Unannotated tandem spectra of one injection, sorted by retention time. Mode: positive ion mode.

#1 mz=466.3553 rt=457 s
135.0275	73
150.0254	73
160.1128	53
163.1115	59
173.1293	56
193.1253	56
241.1473	53
263.1559	65
305.1744	53
332.1845	62
339.2871	343
340.2865	104
383.3115	135
384.3145	267
384.3640	53
401.3460	56
419.2412	124
422.3583	59
425.2479	84
449.3468	59
463.2722	56
466.3498	999

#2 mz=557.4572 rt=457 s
301.2121	999
302.2157	224
303.2153	44
307.2549	41
322.1966	41
419.2440	87
489.2881	44
512.3671	41
537.4431	52
538.4407	46
555.5122	87

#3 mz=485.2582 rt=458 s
102.0905	30
111.0850	27
125.0717	28
141.1174	27
142.9421	54
157.0860	38
199.1423	32
234.2267	27
304.1996	28
381.2525	28
385.3004	28
433.3511	28
441.2265	271
442.2305	45
443.2287	66
444.2281	28
451.3281	55
469.3564	41
471.8405	31
482.3719	69
483.3667	37
485.2528	999

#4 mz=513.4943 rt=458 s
105.0322	115
109.1058	108
123.0455	87
177.0914	171
177.1577	90
221.2267	108
239.2378	999
257.2470	919
258.2507	97
275.2591	160
276.2647	212
283.1775	115
286.1932	90
340.2119	111
354.2506	178
355.2579	108
371.2548	101
381.2773	153
396.2932	97
397.2700	271
443.3242	125
511.3370	111

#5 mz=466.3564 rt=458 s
133.0966	178
149.1308	205
157.0909	187
177.1166	187
209.1942	196
239.1445	410
272.2478	196
295.1879	178
313.2188	178
339.2866	999
339.3470	187
340.2843	526
342.2576	223
366.1870	214
383.3128	285
384.3276	464
403.1618	178
419.2412	357
420.2449	277
421.2580	178
433.3148	196
463.2639	232

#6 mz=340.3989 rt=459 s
105.0337	312
109.1033	208
113.0804	229
121.1016	198
163.0772	999
182.1113	198
200.8829	198
240.2316	426
255.2155	239
257.2474	250
278.8816	260
294.7455	239
297.2527	281
313.1943	218
321.1324	218
325.1674	229
331.2177	208
332.2122	135
338.1081	729
338.2932	198

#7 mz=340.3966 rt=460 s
105.0335	79
123.1205	45
140.9878	39
163.0759	132
195.1060	43
199.1171	47
206.2038	43
222.8871	43
255.2631	43
292.0924	45
307.2762	47
337.7192	43
338.1085	67
340.3947	999

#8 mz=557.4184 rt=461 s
140.1179	74
223.0627	119
224.0611	81
267.0000	99
285.0141	112
299.0633	97
311.1706	66
328.7692	86
371.1031	371
372.1034	280
373.1005	175
436.7719	66
479.2365	66
548.9005	384
549.4007	132
550.3859	84
551.3743	175
551.8829	97
554.4329	102
555.3882	84
555.5013	66
557.4139	999

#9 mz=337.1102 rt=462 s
107.0878	599
125.1428	759
184.2017	879
296.3242	799
305.6819	799
311.1811	999
321.2069	839
331.2153	799
335.2521	719

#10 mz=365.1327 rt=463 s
125.0917	57
151.0965	55
243.1055	36
244.1157	57
302.6861	48
305.2615	55
341.2137	46
363.2481	43
365.1357	999

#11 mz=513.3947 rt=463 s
115.0742	110
133.0831	110
134.1028	110
177.0935	220
188.1024	132
243.1212	154
254.1493	119
255.0915	114
269.2218	114
303.2848	123
311.2198	150
392.7487	216
397.2697	123
496.3983	167
499.3576	158
504.8723	999
505.3769	488
505.8744	163
507.3569	330
507.8502	242
511.3361	497
511.3848	167

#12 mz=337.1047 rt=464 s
133.9647	58
185.0122	76
187.0242	61
207.1928	64
212.0255	58
234.1945	61
244.0335	64
293.2351	67
335.1783	86
335.2210	61
337.1055	999

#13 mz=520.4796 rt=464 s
119.0818	318
125.0961	333
137.1326	333
157.1033	318
175.1470	469
177.1127	333
189.0935	333
201.1646	469
210.1019	348
221.1392	378
245.1395	999
249.1285	333
254.2460	348
255.2416	333
272.2591	923
273.2624	378
309.2043	348
313.2666	378
393.3381	409
445.8183	348
518.1124	363
518.3289	545

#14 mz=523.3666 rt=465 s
105.0342	45
109.0637	39
125.0938	45
135.1107	40
168.1767	42
184.8823	39
213.1792	39
224.2484	39
228.1445	47
242.2477	42
255.2628	39
272.2568	86
301.1760	45
332.2680	42
381.2988	40
398.3337	44
485.2534	58
520.4774	107
521.2164	58
521.3389	44
521.4753	140
523.3591	999

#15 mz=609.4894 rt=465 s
125.0938	41
134.1073	41
174.0960	43
177.1152	41
220.0613	45
251.1817	45
266.2581	45
277.1905	41
309.2800	79
310.2839	55
313.2748	41
317.3205	41
325.2078	41
327.2262	999
328.2297	245
343.2122	61
343.2474	43
359.2311	55
459.3183	41
590.4371	45
606.3694	43
607.3918	49

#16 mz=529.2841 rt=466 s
97.1007	60
107.0084	45
135.1176	42
142.9369	60
143.1023	45
149.0941	54
173.1502	45
225.8977	56
227.1245	42
229.1544	54
257.1913	42
272.0081	47
353.2533	42
389.2633	45
397.2695	83
399.2903	45
445.7171	42
450.4137	49
480.3684	51
485.2468	72
526.3593	51
529.2787	999

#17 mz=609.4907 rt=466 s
112.9724	86
117.0984	79
189.1671	73
244.1699	79
268.1852	63
271.1595	83
287.1522	79
309.2759	109
313.1938	76
327.2280	999
328.2325	258
329.2338	63
337.2731	63
369.1562	63
413.3880	99
414.3676	86
567.4000	63
591.4311	53
595.4619	66
607.3143	73
607.3952	56
607.4380	116

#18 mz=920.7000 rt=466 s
229.9207	234
236.9573	148
247.9303	204
299.9260	133
319.9395	154
320.9234	186
321.9288	544
339.9377	242
341.9370	169
433.9439	219
451.9521	145
453.9488	219
454.9335	142
543.9584	192
545.9598	296
563.9730	151
565.9642	568
657.9688	432
677.9738	733
769.9818	145
789.9872	999
790.9899	251

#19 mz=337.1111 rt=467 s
197.0210	999
234.1959	863
311.8546	908
323.1980	863
335.1804	908

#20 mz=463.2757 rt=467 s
116.9864	68
129.0492	68
145.0987	63
165.1325	60
187.0946	60
196.0176	57
219.0447	57
227.2142	57
239.1476	57
249.1626	68
254.2503	63
313.2710	98
314.2712	95
336.1749	79
339.1794	180
340.1819	60
360.2074	68
380.2127	60
383.3143	999
384.3175	201
427.3206	95
460.3495	57

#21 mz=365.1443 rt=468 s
110.9737	358
133.0640	434
155.0391	358
165.9921	358
167.1031	358
223.0974	377
244.0983	358
321.2086	283
322.1729	547
339.2233	999
358.2328	358
363.2803	396

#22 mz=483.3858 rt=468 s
97.0967	166
133.0832	175
133.1030	216
191.1767	166
195.1205	183
204.1559	250
210.1678	233
215.1295	183
233.1503	183
322.2264	200
383.3101	624
384.3160	325
421.1128	183
435.3708	216
442.3276	166
458.7427	200
466.3580	175
480.3527	250
481.2314	175
481.3645	899
481.8116	200
483.3788	999

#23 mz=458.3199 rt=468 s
105.0748	60
125.0959	46
133.0836	46
135.0436	70
141.1717	60
151.0966	118
157.1156	55
173.1449	51
177.1494	46
217.1626	55
229.1874	51
299.2887	48
309.1884	63
313.2844	53
315.1812	51
339.1753	130
359.8113	46
361.3307	999
362.3318	251
363.3317	53
441.3080	51
456.1936	53

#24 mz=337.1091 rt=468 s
131.0011	63
150.1300	66
210.1995	60
217.0337	60
225.1183	66
253.0787	69
261.1021	69
283.1103	41
290.8936	66
321.3312	82
335.1874	41
337.1055	999

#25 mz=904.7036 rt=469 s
97.0654	68
143.1082	44
173.1533	144
219.0800	44
231.1917	83
232.2041	65
233.1989	44
289.2379	70
290.2328	44
291.2125	50
367.2218	55
383.3156	70
385.3192	48
405.2995	46
438.2352	44
463.2641	44
485.2456	94
497.2067	52
501.2329	65
502.2243	44
717.0458	46
904.6957	999

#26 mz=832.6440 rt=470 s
127.1457	37
133.0893	44
171.0897	44
191.1439	37
236.1656	42
275.1552	49
309.1957	39
313.3170	42
329.2415	42
335.2244	39
437.3205	44
469.1964	37
480.3120	37
485.2552	77
487.2613	51
544.4089	46
660.3752	47
735.7578	42
736.5369	53
815.6087	155
816.6189	53
832.6344	999

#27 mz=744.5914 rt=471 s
125.1362	38
133.0851	82
173.1505	36
177.1143	44
249.1694	36
258.8492	38
273.2198	30
292.1129	38
298.2785	33
313.3145	30
320.2103	32
357.3408	51
387.2700	32
391.2121	33
421.3259	33
450.3174	32
599.4089	32
649.3815	43
727.5578	164
728.5533	128
729.6131	35
744.5844	999

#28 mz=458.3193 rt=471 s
105.0689	76
107.0860	73
115.1106	119
117.0685	67
119.0841	70
133.0858	186
151.0988	161
173.1514	311
175.1358	70
189.1593	64
193.1629	79
201.0689	67
215.1813	73
229.0556	64
231.1973	67
233.1782	70
340.2671	64
361.3315	999
362.3330	326
370.9735	76
405.3405	79
412.3191	76

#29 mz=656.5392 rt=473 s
103.0307	148
107.9661	162
117.0913	197
121.0971	162
133.0887	155
155.1953	148
161.1025	197
177.1116	211
199.1478	148
201.1476	183
202.1329	183
214.1470	169
250.2562	155
254.9581	190
313.3154	190
347.2297	260
353.2199	183
382.1651	148
415.2497	204
415.7249	204
639.5032	999
640.5122	598

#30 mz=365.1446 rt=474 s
144.9264	916
145.0974	708
165.0969	832
202.1130	791
244.0971	999
291.1991	957
298.2437	957
301.2866	791
324.6831	832
327.1668	874
335.3122	708
340.2079	832

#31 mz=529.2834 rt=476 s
100.0876	19
141.1672	24
142.9397	43
146.1065	20
151.1552	18
157.1237	28
195.1199	26
255.1360	20
273.1934	19
283.1574	20
295.1568	21
297.3211	18
323.8814	19
389.2755	20
405.2922	27
405.3530	44
406.3656	23
450.4157	145
451.4168	24
452.4291	25
464.8145	19
529.2779	999

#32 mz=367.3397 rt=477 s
91.0524	67
105.0689	63
107.9661	83
133.1006	90
145.1027	140
185.1420	67
199.0329	120
203.1830	70
207.2186	67
209.2325	77
213.1608	123
226.1789	70
241.1957	120
243.1120	83
249.0532	97
256.2137	80
261.2556	97
270.2145	73
286.2570	70
347.3336	67
365.1359	999
367.3361	330

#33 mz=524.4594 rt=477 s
109.0969	56
133.0877	249
173.1346	72
177.1105	157
219.1244	67
222.1392	69
254.2601	59
282.2914	64
283.1736	347
284.1836	92
313.3087	77
351.1752	62
357.3358	80
419.3636	77
443.3131	262
464.1287	62
507.4250	999
508.4275	324
509.4240	90
521.2131	72
522.2204	74
524.4562	293

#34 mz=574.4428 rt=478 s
112.0909	94
134.0590	90
135.0923	116
142.9372	94
164.9233	81
179.1159	86
255.1009	86
263.1271	86
274.9311	81
311.3109	86
313.2573	86
315.1886	86
435.2816	81
450.4201	274
451.4049	133
491.7783	90
493.4153	81
528.9799	90
530.2726	86
537.0031	94
571.3569	86
574.4404	999

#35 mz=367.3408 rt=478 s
156.1702	81
157.1033	62
180.1818	65
193.1641	65
199.1422	62
235.0823	68
238.1896	68
243.0942	55
322.1518	62
347.3334	71
348.3197	65
365.1364	999
365.1944	62
367.3370	65

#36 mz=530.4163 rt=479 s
108.0879	43
141.1119	47
153.0479	47
157.1226	73
165.0893	45
185.1537	49
219.1320	53
231.1331	43
233.1704	49
239.1451	45
251.1312	45
255.2660	55
261.7421	43
277.1772	45
290.7244	47
405.3537	53
449.3851	49
450.4193	98
451.4097	67
490.1848	51
528.4990	65
530.4118	999

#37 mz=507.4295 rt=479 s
103.9590	82
117.0735	85
128.9567	82
133.0859	123
141.1671	76
155.1061	65
161.1157	68
170.0018	71
192.0300	76
195.1265	62
213.0457	65
249.0969	65
283.1752	150
319.1399	65
350.2332	73
386.9526	68
419.7271	68
427.3385	999
428.3387	182
463.3924	103
471.1623	73
505.4066	65

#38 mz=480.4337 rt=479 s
105.0332	86
133.0857	183
141.1648	78
150.1302	86
152.0020	89
177.1212	86
210.0153	86
213.1501	97
238.1066	86
239.1463	365
278.9409	89
313.3079	142
314.3243	82
443.0266	116
445.3983	82
445.7928	86
456.8204	86
463.3958	999
464.4042	369
465.4136	101
466.4014	134
478.4359	82

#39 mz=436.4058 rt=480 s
89.0562	95
133.0835	149
140.9829	83
150.0108	100
151.0963	257
177.1058	149
189.0059	87
195.1233	369
196.1273	66
299.1474	100
313.3113	207
329.1585	79
345.9969	95
352.1780	95
359.3290	95
361.2725	87
368.2119	66
419.3724	999
420.3755	361
421.3780	54
422.3869	79
434.3444	104

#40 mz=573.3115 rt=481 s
142.9359	35
143.0980	43
253.1042	42
285.8331	33
299.2574	54
300.3142	33
318.2454	35
341.2648	33
355.1804	42
362.2670	36
440.3398	33
469.3640	87
493.3532	38
494.4383	130
495.4455	71
535.4788	33
537.5078	33
539.5258	33
549.3325	40
553.4173	42
553.4547	38
573.3053	999

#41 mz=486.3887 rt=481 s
159.1432	410
173.1553	357
175.1329	749
185.1418	393
221.1360	410
231.1979	250
233.1717	339
261.1184	339
289.2347	250
311.2301	428
317.2036	410
405.3639	624
424.3300	339
425.3176	339
454.3463	339
483.3758	285
484.3814	464
486.3823	999

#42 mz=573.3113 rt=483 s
107.0487	63
123.0410	76
133.0848	63
142.9375	233
204.0312	60
235.2134	66
255.2661	72
281.2462	66
289.2247	76
296.2284	63
299.2645	66
361.2635	54
453.3607	54
469.3477	88
470.3584	54
494.4387	369
495.4432	214
528.2943	60
536.3260	66
537.9987	98
538.4046	60
573.3054	999

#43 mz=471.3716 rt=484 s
108.0847	15
115.0742	34
115.1114	40
117.0911	298
118.0938	15
133.0865	15
173.1547	85
174.1533	23
175.1324	175
176.1356	23
209.1539	18
217.9552	15
231.1939	16
233.1746	86
234.1797	24
277.1425	25
291.2140	40
349.2558	17
375.3468	17
453.3519	17
469.3354	25
471.3654	999

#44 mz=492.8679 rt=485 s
115.1117	206
117.0909	191
173.1532	505
214.1521	335
231.1970	203
243.1766	169
269.7217	120
272.1947	184
298.7412	218
301.2173	226
369.2593	122
481.8716	625
482.3708	453
482.8722	186
483.3809	140
484.3484	605
484.8497	341
485.3536	96
485.8510	107
490.3833	304
490.8856	181
492.8622	999

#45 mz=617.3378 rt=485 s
160.9491	46
193.0424	51
221.0776	56
233.1718	51
239.0884	88
240.0926	56
243.1263	71
265.1043	61
316.2447	54
359.2687	49
368.8622	49
409.3364	56
469.3537	51
495.3336	54
497.3863	88
498.3729	93
513.3937	68
538.3720	61
538.4698	217
539.4663	71
539.9185	68
617.3287	999

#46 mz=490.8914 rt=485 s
115.0727	127
115.1107	274
173.1537	486
174.1593	212
175.1309	222
214.1531	304
231.1969	308
233.1746	215
269.7228	215
272.1958	161
272.7004	195
273.1928	147
327.7692	157
328.2574	154
331.2503	144
481.8695	999
482.3695	500
482.8738	284
484.3509	917
484.8479	691
485.3518	140
490.8873	428

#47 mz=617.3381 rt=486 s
141.1151	54
193.1336	39
215.1255	33
239.0892	67
243.1136	55
255.1485	33
255.2279	42
283.1070	36
284.2790	32
287.1506	48
327.1956	30
453.3553	33
469.3530	54
497.3776	123
498.3925	43
513.3757	36
537.3741	65
538.4683	211
539.4652	91
614.4415	45
615.3023	42
617.3320	999

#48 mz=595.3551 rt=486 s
101.9498	48
112.0509	50
112.0887	50
141.1151	46
241.1041	46
261.7131	48
263.0431	42
299.2850	46
448.3360	44
459.8272	42
471.3660	71
494.4093	96
510.4298	67
515.3914	999
516.3907	261
517.3995	115

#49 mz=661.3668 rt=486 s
139.1101	200
151.0382	182
188.0914	174
195.0670	174
199.1099	252
239.0835	191
283.2623	182
313.2713	278
336.1970	243
336.8791	208
348.2862	191
365.1449	208
385.3118	226
421.3457	200
493.4063	191
538.4812	278
541.4099	999
542.4142	330
557.4000	287
581.3839	382
582.4208	191
582.4921	200

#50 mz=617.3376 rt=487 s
117.0597	33
127.0292	32
141.1127	30
142.9393	102
151.0361	34
192.9431	30
196.0624	30
221.0675	28
361.2646	44
449.3318	40
487.3398	32
497.3781	132
498.3780	53
499.3865	34
513.3130	32
537.3708	30
537.4333	41
538.4640	144
539.4692	114
564.9028	29
572.4031	45
617.3306	999

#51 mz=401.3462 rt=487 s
95.0847	63
97.0656	86
105.0668	66
121.1015	66
128.0598	66
129.0697	119
133.0986	69
145.0989	69
147.0862	69
149.0943	83
157.1083	69
161.0779	66
190.8940	69
204.1505	73
270.2373	66
282.2414	73
296.3025	56
382.3712	69
383.3262	53
399.1875	79
399.2705	63
401.3410	999

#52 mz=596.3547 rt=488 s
171.1340	102
189.0552	106
256.9110	81
327.9407	98
337.1348	94
339.2974	68
373.2321	81
511.4184	55
515.3904	999
516.0734	85
516.2902	85
516.3950	591
517.3995	136
541.8869	68
550.4066	153
550.9044	89
563.4908	85
578.7612	81
582.5109	106

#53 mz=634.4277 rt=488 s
101.0605	135
134.1028	93
141.1143	155
154.0877	81
177.1285	85
178.1195	97
245.1559	85
269.2544	105
279.2233	97
303.2362	85
365.1489	85
372.1075	89
537.4325	333
539.4615	97
554.4623	999
554.7795	85
555.4662	441
559.4227	248
585.3611	81
586.4536	89
586.9255	85
631.4454	105

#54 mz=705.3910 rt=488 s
269.1859	60
287.1490	79
295.6914	67
365.1384	120
375.1998	79
422.3504	65
541.4058	67
575.3797	63
582.4973	147
585.4370	188
586.4412	99
603.4454	63
618.3442	77
626.5139	63
690.6572	70
694.9974	190
695.5060	72
696.0020	84
697.4570	60
697.9725	67
703.4993	231
705.3817	999

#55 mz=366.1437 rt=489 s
147.0765	174
226.2267	183
243.0997	312
252.8609	174
339.2370	183
366.1384	999

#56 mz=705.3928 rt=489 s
177.0995	29
239.0895	43
243.1492	27
265.1023	33
276.1490	29
303.2329	30
309.1321	45
331.1750	33
381.2912	33
399.7995	31
405.2967	35
445.3273	30
568.4241	32
581.3853	33
582.5021	50
585.4349	345
586.4370	104
586.5039	33
695.4990	42
701.4069	32
703.4996	64
705.3837	999

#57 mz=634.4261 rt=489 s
85.0809	87
111.0766	90
116.9157	83
141.1110	246
142.1232	101
189.0908	72
236.1444	80
254.2095	72
327.2113	76
338.1650	87
498.3386	72
502.7645	76
514.3046	72
537.2889	90
537.4385	119
538.4343	199
554.4621	999
555.4665	380
559.4172	181
582.8863	76
630.9605	80
631.5999	90

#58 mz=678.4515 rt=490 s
117.0906	97
133.0842	164
152.0756	92
253.2183	105
264.2798	97
265.1661	97
337.1033	155
365.1342	143
383.7332	105
556.3402	105
579.9385	105
581.4628	319
582.4919	185
583.5042	101
598.4875	999
599.4981	374
600.4998	139
603.4423	298
629.0193	105
672.9845	210
673.4780	147
675.4508	97

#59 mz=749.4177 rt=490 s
137.1056	57
142.9397	55
155.9840	55
173.1518	60
185.1420	55
244.1236	63
249.2201	71
273.1901	57
315.2770	57
361.7416	66
493.3449	60
500.8138	66
543.3198	55
581.4525	55
584.3132	57
585.4406	66
629.4604	309
630.4664	186
649.4723	96
661.3570	90
662.3621	63
749.4100	999

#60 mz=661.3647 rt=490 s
125.0560	40
142.9384	63
195.0570	50
230.1489	49
239.0845	115
265.1055	79
265.1682	86
294.6769	45
297.1907	49
361.2660	66
541.4069	193
542.4111	65
581.3958	44
582.4906	62
650.9689	79
651.2973	49
651.4658	105
652.4720	53
653.4496	52
657.3798	52
659.4813	118
661.3571	999

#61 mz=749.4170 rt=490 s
115.1132	39
185.1419	37
195.0622	41
211.1665	36
265.1109	49
283.1122	52
380.9301	45
486.0370	39
531.2687	41
585.4329	39
626.5234	37
629.4583	488
630.4591	76
647.4720	41
648.4810	58
649.4896	42
657.4511	37
661.3546	76
662.3643	55
670.5530	42
743.5820	39
749.4088	999

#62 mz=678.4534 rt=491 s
124.9938	72
221.1421	58
273.6995	66
299.0272	61
325.0917	58
341.3451	58
365.1355	74
366.1395	64
371.2358	106
385.3119	58
537.4085	95
574.6025	58
581.4675	183
582.4885	93
598.4872	999
599.4919	220
600.4946	66
603.4402	185
672.9865	98
673.4663	82
675.4764	61
676.4739	61

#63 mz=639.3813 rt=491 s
97.0949	68
133.0825	123
146.0776	65
177.1179	65
259.9248	62
311.3004	62
367.8435	68
406.2612	65
413.8945	68
485.2966	62
515.4012	92
516.3830	99
554.1334	77
557.4003	68
559.4203	999
560.4227	478
561.4189	89
623.4965	68
624.5195	74
628.9742	89
629.4579	65
637.4680	120

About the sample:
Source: Homo sapiens
Mass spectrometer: maXis
Study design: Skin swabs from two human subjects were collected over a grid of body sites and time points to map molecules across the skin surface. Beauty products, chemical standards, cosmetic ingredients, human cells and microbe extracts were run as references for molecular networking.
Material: skin swab
Data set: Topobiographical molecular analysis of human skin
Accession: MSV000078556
